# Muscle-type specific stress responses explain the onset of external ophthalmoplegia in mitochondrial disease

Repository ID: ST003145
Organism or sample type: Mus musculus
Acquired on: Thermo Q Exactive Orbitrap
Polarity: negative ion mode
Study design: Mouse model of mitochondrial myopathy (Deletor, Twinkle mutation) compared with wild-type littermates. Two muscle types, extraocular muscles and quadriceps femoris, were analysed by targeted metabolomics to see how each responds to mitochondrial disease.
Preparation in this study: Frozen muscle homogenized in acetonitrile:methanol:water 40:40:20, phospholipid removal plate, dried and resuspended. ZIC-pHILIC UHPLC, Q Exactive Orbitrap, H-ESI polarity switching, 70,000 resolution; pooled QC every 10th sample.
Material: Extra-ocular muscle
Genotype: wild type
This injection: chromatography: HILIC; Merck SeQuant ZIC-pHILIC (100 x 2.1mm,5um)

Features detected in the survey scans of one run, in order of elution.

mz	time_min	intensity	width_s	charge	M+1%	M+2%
199.170	5.08	2.2e5	8	-	-	-
96.970	5.10	3.0e5	13	-	-	-
104.044	5.10	1.3e5	5	-	-	-
79.958	5.16	5.9e5	98	-	-	-
417.117	5.16	5.2e5	20	-	-	-
163.061	5.16	3.9e5	40	-	-	-
219.107	5.18	2.3e5	6	-	-	-
329.085	5.18	2.3e5	7	-	-	-
266.089	5.20	5.1e6	19	1	12	-
134.089	5.21	2.0e5	7	-	-	-
103.040	5.23	3.1e6	27	-	-	-
135.051	5.23	2.1e6	15	-	-	-
533.186	5.23	1.1e6	15	1	33	-
135.044	5.23	6.6e5	17	-	-	-
134.006	5.23	1.9e5	10	-	-	-
61.005	5.25	2.1e6	5	-	-	-
196.029	5.31	1.0e6	16	-	-	-
60.989	5.35	1.2e6	30	-	-	-
239.044	5.35	6.7e5	21	-	-	-
315.085	5.35	4.8e5	12	-	-	-
160.062	5.37	4.7e5	26	-	-	-
178.018	5.41	8.8e5	19	-	-	-
94.991	5.41	2.8e5	22	-	-	-
129.092	5.41	1.8e5	11	-	-	-
181.051	5.43	2.3e6	22	1	19	-
89.022	5.43	1.6e6	8	-	-	-
59.985	5.43	3.6e5	56	-	-	-
224.866	5.45	6.6e5	90	-	-	-
89.015	5.45	2.6e5	8	-	-	-
117.020	5.49	1.8e5	8	-	-	-
60.021	5.53	2.6e5	23	-	-	-
61.005	5.55	5.4e6	5	-	-	-
60.997	5.55	1.1e6	6	-	-	-
102.056	5.55	3.4e5	32	-	-	-
62.013	5.56	2.1e5	12	-	-	-
61.006	5.58	5.2e6	9	-	-	-
60.995	5.60	2.9e6	11	-	-	-
60.010	5.60	5.0e5	7	-	-	-
269.248	5.62	2.9e5	90	-	-	-
89.016	5.68	1.4e6	13	-	-	-
60.980	5.70	4.1e6	5	-	-	-
213.079	5.72	2.9e5	34	-	-	-
61.005	5.74	5.2e6	13	-	-	-
60.981	5.74	2.5e6	6	-	-	-
96.970	5.76	3.2e5	23	-	-	-
87.009	5.78	1.3e6	25	-	-	-
179.056	5.78	7.5e5	13	-	-	-
112.052	5.80	2.0e6	19	-	-	-
186.046	5.80	1.8e6	22	1	15	30
71.014	5.80	7.1e5	26	-	-	-
60.980	5.82	5.4e6	4	-	-	-
60.997	5.84	1.4e6	8	-	-	-
61.006	5.86	4.4e6	7	-	-	-
101.025	5.86	4.7e5	41	-	-	-
60.988	5.88	1.5e6	11	-	-	-
116.072	5.88	2.7e5	42	-	-	-
289.140	5.92	4.6e5	19	-	-	-
89.002	5.94	4.3e5	11	-	-	-
241.217	5.94	2.6e5	9	-	-	-
253.129	5.95	3.2e5	20	-	-	-
73.030	5.95	3.2e5	32	-	-	-
201.113	5.97	2.8e5	8	-	-	-
80.965	5.99	4.7e5	56	-	-	-
94.981	6.03	8.0e5	29	-	-	-
339.051	6.03	5.9e5	14	-	-	-
252.066	6.03	3.7e5	6	-	-	-
63.992	6.03	2.7e5	6	-	-	-
60.022	6.03	1.8e5	11	-	-	-
61.006	6.05	5.1e6	4	-	-	-
111.020	6.05	2.8e6	7	-	-	-
60.988	6.05	1.4e6	5	-	-	-
60.011	6.07	3.2e5	13	-	-	-
306.058	6.09	4.0e6	19	-	-	-
435.089	6.09	6.6e5	21	-	-	-
328.045	6.09	5.5e5	16	-	-	-
91.040	6.11	4.7e6	5	-	-	-
244.066	6.11	5.0e5	15	-	-	-
165.077	6.11	3.0e5	18	-	-	-
198.062	6.15	6.8e5	13	-	-	-
59.997	6.15	2.9e5	79	-	-	-
86.025	6.15	2.6e5	8	-	-	-
154.087	6.15	1.6e5	8	-	-	-
307.061	6.17	4.2e5	19	-	-	-
413.087	6.17	3.8e5	18	-	-	-
119.035	6.19	6.3e5	18	-	-	-
116.036	6.19	3.0e5	12	-	-	-
100.053	6.19	2.1e5	12	-	-	-
59.014	6.21	4.9e6	26	-	-	-
111.020	6.21	4.8e6	16	1	6	-
169.018	6.21	2.6e6	14	-	-	-
179.056	6.21	1.1e6	19	-	-	-
192.023	6.21	5.2e5	21	-	-	-
487.132	6.21	4.5e5	12	-	-	-
265.148	6.21	2.4e5	6	-	-	-
153.998	6.21	2.1e5	9	-	-	-
136.070	6.23	5.1e6	16	1	4	-
87.045	6.23	3.9e6	20	-	-	-
243.062	6.23	3.4e6	21	-	-	-
196.083	6.23	1.3e6	19	-	-	-
271.140	6.23	6.6e5	12	-	-	-
92.044	6.23	5.2e5	22	-	-	-
225.098	6.23	2.8e5	15	-	-	-
396.072	6.25	5.0e5	13	-	-	-
279.126	6.25	4.5e5	13	-	-	-
69.034	6.25	2.5e5	9	-	-	-
152.002	6.27	3.9e6	15	-	-	-
71.014	6.27	1.2e6	25	-	-	-
135.062	6.27	6.0e5	16	-	-	-
72.993	6.27	5.3e5	21	-	-	-
279.039	6.27	3.3e5	14	-	-	-
195.087	6.27	2.8e5	13	-	-	-
175.025	6.27	2.0e5	7	-	-	-
74.025	6.27	1.7e5	9	-	-	-
135.072	6.29	6.1e5	15	-	-	-
58.006	6.29	5.4e5	13	-	-	-
102.056	6.30	2.8e5	21	-	-	-
91.649	6.30	1.6e5	35	-	-	-
85.030	6.32	1.3e6	22	-	-	-
135.024	6.32	4.2e5	19	-	-	-
213.078	6.32	3.1e5	9	-	-	-
130.023	6.32	1.5e5	7	-	-	-
126.905	6.34	1.1e6	15	-	-	-
122.976	6.34	5.9e5	28	-	-	-
171.043	6.34	4.4e5	13	-	-	-
115.040	6.36	3.4e5	14	-	-	-
199.170	6.36	2.9e5	18	-	-	-
372.105	6.38	5.1e5	18	-	-	-
147.066	6.40	3.7e5	9	-	-	-
140.986	6.42	3.1e5	16	-	-	-
171.103	6.48	1.4e5	10	-	-	-
89.023	6.50	4.2e5	19	-	-	-
86.025	6.50	2.9e5	36	-	-	-
264.074	6.52	2.1e5	17	-	-	-
59.997	6.54	2.6e5	74	-	-	-
213.079	6.54	2.4e5	8	-	-	-
156.013	6.60	3.0e5	81	-	-	-
62.013	6.60	2.2e5	19	-	-	-
147.030	6.62	2.8e5	16	-	-	-
136.028	6.62	2.7e5	13	-	-	-
155.010	6.66	2.8e5	26	-	-	-
379.057	6.69	2.7e5	9	-	-	-
60.998	6.71	1.8e6	6	-	-	-
217.083	6.73	2.9e5	27	-	-	-
59.014	6.75	2.0e6	51	-	-	-
100.053	6.77	3.0e5	15	-	-	-
61.006	6.83	3.2e6	6	-	-	-
193.072	6.83	1.1e6	23	-	-	-
195.045	6.83	2.4e5	23	-	-	-
129.019	6.85	2.8e6	54	-	-	-
60.998	6.85	1.5e6	5	-	-	-
103.015	6.89	1.6e6	22	-	-	-
235.082	6.89	1.1e6	26	-	-	-
201.113	6.89	6.3e5	26	-	-	-
357.089	6.89	3.0e5	36	-	-	-
59.025	6.91	1.8e6	22	-	-	-
171.139	6.91	1.5e5	9	-	-	-
189.088	6.93	3.4e5	29	-	-	-
182.049	6.93	2.6e5	14	-	-	-
135.064	6.93	2.4e5	19	-	-	-
60.988	6.97	1.4e6	11	-	-	-
62.013	6.99	3.3e5	8	-	-	-
129.019	7.01	2.8e6	54	-	-	-
241.217	7.03	1.5e5	13	-	-	-
269.248	7.06	2.8e5	12	-	-	-
239.140	7.08	1.9e5	14	-	-	-
147.030	7.12	2.2e5	11	-	-	-
383.047	7.14	3.0e5	34	-	-	-
131.035	7.20	1.9e5	14	-	-	-
144.030	7.20	1.9e5	12	-	-	-
61.006	7.22	5.5e6	9	-	-	-
60.988	7.22	1.4e6	5	-	-	-
237.124	7.22	6.2e5	63	-	-	-
131.091	7.24	7.1e5	22	-	-	-
60.995	7.28	4.4e6	5	-	-	-
60.998	7.30	1.3e6	6	-	-	-
126.996	7.30	2.2e5	16	-	-	-
125.991	7.30	2.2e5	12	-	-	-
143.046	7.30	2.2e5	16	-	-	-
61.006	7.32	5.6e6	6	-	-	-
60.981	7.32	4.2e6	7	-	-	-
241.218	7.32	1.5e5	8	-	-	-
317.019	7.34	9.9e5	13	-	-	-
125.995	7.34	4.5e5	16	-	-	-
171.139	7.34	2.1e5	14	-	-	-
265.148	7.36	1.3e5	10	-	-	-
126.987	7.38	8.5e5	22	-	-	-
119.035	7.38	3.1e5	29	-	-	-
60.988	7.41	1.6e6	6	-	-	-
187.072	7.43	3.4e5	31	-	-	-
143.071	7.45	1.6e5	16	-	-	-
269.248	7.47	2.2e5	20	-	-	-
146.046	7.51	8.1e5	26	-	-	-
204.088	7.53	3.9e5	20	-	-	-
130.023	7.53	2.1e5	23	-	-	-
115.004	7.55	8.9e5	41	-	-	-
61.006	7.57	5.2e6	10	-	-	-
189.041	7.57	6.7e5	15	-	-	-
160.098	7.59	1.1e6	19	-	-	-
158.119	7.59	8.4e5	14	-	-	-
61.012	7.61	4.3e5	16	-	-	-
59.014	7.63	2.3e6	106	-	-	-
264.109	7.63	7.1e5	17	-	-	-
202.109	7.65	8.6e5	17	-	-	-
179.056	7.65	3.4e5	31	-	-	-
467.224	7.65	2.7e5	12	-	-	-
117.020	7.67	1.9e5	14	-	-	-
169.098	7.71	2.6e5	53	-	-	-
115.040	7.72	3.1e5	54	-	-	-
199.170	7.72	2.7e5	20	-	-	-
317.101	7.74	2.1e5	12	-	-	-
75.009	7.76	2.1e6	16	-	-	-
116.072	7.78	1.1e6	15	-	-	-
470.189	7.78	4.6e5	16	-	-	-
213.078	7.78	2.3e5	7	-	-	-
384.153	7.80	1.1e6	10	-	-	-
266.959	7.80	1.9e5	9	-	-	-
60.998	7.82	1.6e6	6	-	-	-
178.072	7.82	1.3e6	15	-	-	-
185.022	7.82	4.4e5	14	-	-	-
61.006	7.84	4.8e6	5	-	-	-
60.988	7.84	1.8e6	6	-	-	-
149.045	7.84	3.3e5	21	-	-	-
268.070	7.88	8.2e5	13	-	-	-
535.154	7.90	2.8e6	12	1	21	-
162.077	7.90	4.1e5	17	-	-	-
136.028	7.90	1.8e5	6	-	-	-
101.025	7.92	2.9e5	72	-	-	-
155.046	7.92	2.1e5	14	-	-	-
163.061	7.94	2.6e6	19	1	9	-
148.044	7.94	2.3e6	13	-	-	-
60.980	7.96	5.4e6	8	-	-	-
467.119	7.96	6.2e5	17	-	-	-
132.030	7.96	3.4e5	7	-	-	-
60.988	7.98	1.8e6	20	-	-	-
103.040	8.00	2.7e5	49	-	-	-
269.248	8.01	2.9e5	36	-	-	-
137.036	8.03	3.5e5	14	-	-	-
213.078	8.03	2.5e5	29	-	-	-
129.092	8.07	1.5e5	10	-	-	-
399.083	8.11	1.1e6	10	1	17	-
267.081	8.13	2.5e5	5	-	-	-
391.065	8.15	6.0e5	14	-	-	-
201.042	8.15	2.3e5	13	-	-	-
114.056	8.19	1.7e5	12	-	-	-
61.012	8.21	4.9e5	16	-	-	-
199.170	8.21	2.1e5	7	-	-	-
60.022	8.23	2.6e5	11	-	-	-
203.083	8.25	4.0e6	15	1	15	-
171.066	8.25	9.8e5	13	-	-	-
192.023	8.25	1.9e5	14	-	-	-
351.071	8.27	4.5e5	15	-	-	-
149.046	8.29	2.5e5	20	-	-	-
62.013	8.31	3.5e5	35	-	-	-
60.989	8.34	1.8e6	7	-	-	-
152.996	8.34	9.3e5	15	-	-	-
136.040	8.34	3.5e5	14	-	-	-
73.030	8.36	2.2e5	19	-	-	-
187.098	8.40	8.0e5	25	-	-	-
222.098	8.40	3.3e5	19	-	-	-
103.015	8.40	2.2e5	36	-	-	-
91.649	8.40	1.6e5	7	-	-	-
163.061	8.44	1.9e6	18	-	-	-
196.029	8.44	1.4e6	20	-	-	-
201.077	8.44	2.2e5	18	-	-	-
155.011	8.44	1.5e5	11	-	-	-
209.030	8.46	2.1e5	14	-	-	-
147.030	8.48	4.3e5	13	-	-	-
241.217	8.48	1.7e5	9	-	-	-
105.020	8.50	7.4e5	12	-	-	-
128.035	8.50	5.8e5	40	-	-	-
90.972	8.50	2.5e5	26	-	-	-
175.072	8.54	2.0e5	12	-	-	-
169.098	8.56	2.4e5	35	-	-	-
86.025	8.56	2.1e5	23	-	-	-
60.988	8.58	1.8e6	6	-	-	-
93.045	8.58	2.5e5	11	-	-	-
60.998	8.60	1.6e6	15	-	-	-
242.078	8.60	1.3e6	14	-	-	-
60.021	8.60	3.2e5	139	-	-	-
179.056	8.68	3.4e5	42	-	-	-
165.041	8.68	2.5e5	22	-	-	-
62.013	8.68	2.4e5	8	-	-	-
103.040	8.68	2.3e5	18	-	-	-
72.009	8.68	1.8e5	15	-	-	-
142.015	8.68	1.6e5	9	-	-	-
243.062	8.72	7.6e5	13	-	-	-
149.046	8.72	2.7e5	11	-	-	-
269.248	8.75	3.3e5	15	-	-	-
60.981	8.79	4.2e6	6	-	-	-
175.072	8.79	1.7e5	12	-	-	-
87.045	8.81	3.0e5	14	-	-	-
222.098	8.81	1.7e5	6	-	-	-
116.072	8.83	4.1e6	16	1	7	-
166.054	8.83	1.6e6	81	-	-	-
233.078	8.83	3.6e5	13	-	-	-
296.074	8.83	2.2e5	11	-	-	-
62.013	8.85	3.4e5	18	-	-	-
60.988	8.87	1.6e6	8	-	-	-
78.919	8.87	6.2e5	15	-	-	-
59.996	8.87	3.1e5	16	-	-	-
142.917	8.87	3.0e5	18	-	-	-
143.046	8.87	2.6e5	8	-	-	-
80.917	8.89	6.6e5	18	-	-	-
213.078	8.89	2.6e5	27	-	-	-
166.018	8.91	4.1e5	58	-	-	-
313.004	8.91	3.2e5	11	-	-	-
297.244	8.91	2.0e5	5	-	-	-
270.946	8.95	2.2e5	8	-	-	-
60.998	8.97	1.8e6	7	-	-	-
140.919	8.97	3.2e5	18	-	-	-
129.092	8.99	2.4e5	14	-	-	-
216.088	9.03	1.9e5	7	-	-	-
168.078	9.05	5.3e5	12	-	-	-
209.030	9.05	2.6e5	7	-	-	-
253.093	9.09	3.5e5	13	-	-	-
175.072	9.09	2.0e5	8	-	-	-
117.020	9.09	1.9e5	12	-	-	-
86.025	9.11	2.7e5	20	-	-	-
112.052	9.14	8.6e5	54	-	-	-
199.170	9.14	2.5e5	13	-	-	-
203.092	9.20	2.3e5	7	-	-	-
151.061	9.22	5.3e5	14	-	-	-
283.068	9.22	4.2e5	12	-	-	-
72.009	9.24	2.0e5	7	-	-	-
252.066	9.26	2.6e5	13	-	-	-
189.035	9.26	2.1e5	8	-	-	-
60.980	9.28	4.7e6	7	-	-	-
60.982	9.28	1.4e6	5	-	-	-
187.038	9.28	6.9e5	15	-	-	-
226.996	9.28	5.8e5	28	-	-	-
103.040	9.28	1.9e5	8	-	-	-
114.056	9.30	1.9e6	14	-	-	-
163.025	9.30	3.5e5	14	-	-	-
287.052	9.32	6.1e5	12	-	-	-
228.993	9.32	3.4e5	23	-	-	-
98.967	9.34	3.5e6	9	-	-	-
181.029	9.36	1.4e6	15	-	-	-
147.030	9.36	7.3e5	20	-	-	-
246.057	9.36	3.6e5	24	-	-	-
233.155	9.36	1.8e5	13	-	-	-
173.082	9.38	9.2e5	13	-	-	-
129.019	9.38	8.8e5	33	-	-	-
217.108	9.38	5.4e5	7	-	-	-
318.061	9.38	2.6e5	11	-	-	-
300.040	9.38	2.4e5	12	-	-	-
173.009	9.40	7.5e5	24	-	-	-
282.084	9.40	6.8e5	12	-	-	-
132.868	9.40	2.4e5	24	-	-	-
335.098	9.42	2.2e5	7	-	-	-
129.092	9.44	2.0e5	9	-	-	-
207.051	9.46	3.0e5	6	-	-	-
82.954	9.46	2.9e5	17	-	-	-
305.045	9.46	2.4e5	14	-	-	-
154.869	9.46	1.7e5	19	-	-	-
98.967	9.48	5.6e6	8	-	-	-
303.058	9.48	7.1e5	12	-	-	-
181.070	9.48	6.4e5	10	-	-	-
164.039	9.48	5.1e5	12	-	-	-
197.022	9.49	4.7e5	10	-	-	-
211.001	9.51	4.2e5	12	-	-	-
377.059	9.51	3.6e5	8	-	-	-
359.048	9.51	3.2e5	12	-	-	-
279.053	9.51	3.2e5	10	-	-	-
335.050	9.53	2.0e6	9	-	-	-
75.009	9.55	4.6e5	19	-	-	-
250.982	9.55	3.1e5	10	-	-	-
168.018	9.55	2.9e5	10	-	-	-
202.998	9.55	2.8e5	12	-	-	-
135.071	9.55	1.5e5	7	-	-	-
413.072	9.57	3.4e5	9	-	-	-
125.001	9.57	2.0e5	12	-	-	-
95.986	9.57	1.4e5	9	-	-	-
245.043	9.59	2.8e6	10	1	7	-
72.943	9.59	1.9e5	6	-	-	-
209.030	9.61	4.0e5	24	-	-	-
117.020	9.61	3.7e5	21	-	-	-
203.093	9.61	3.7e5	9	-	-	-
152.872	9.61	3.6e5	15	-	-	-
70.946	9.61	1.8e5	9	-	-	-
89.047	9.61	1.3e5	12	-	-	-
196.075	9.63	3.2e6	9	1	7	35
146.082	9.63	2.0e6	8	-	-	-
197.808	9.63	1.4e6	10	-	-	-
119.035	9.63	1.9e5	7	-	-	-
101.025	9.65	2.0e6	13	-	-	-
165.041	9.65	1.3e6	13	-	-	-
201.077	9.65	5.4e5	9	-	-	-
179.056	9.65	4.9e5	16	-	-	-
71.014	9.65	3.0e5	31	-	-	-
130.051	9.65	2.0e5	9	-	-	-
217.108	9.65	2.0e5	6	-	-	-
215.033	9.67	1.5e6	14	-	-	-
222.098	9.69	3.7e6	12	1	11	-
139.985	9.69	1.5e6	13	-	-	-
145.014	9.69	5.6e5	22	-	-	-
87.009	9.69	5.5e5	47	-	-	-
217.030	9.69	5.1e5	15	-	-	-
160.098	9.69	3.4e5	10	-	-	-
73.030	9.69	3.1e5	12	-	-	-
260.114	9.69	3.1e5	15	-	-	-
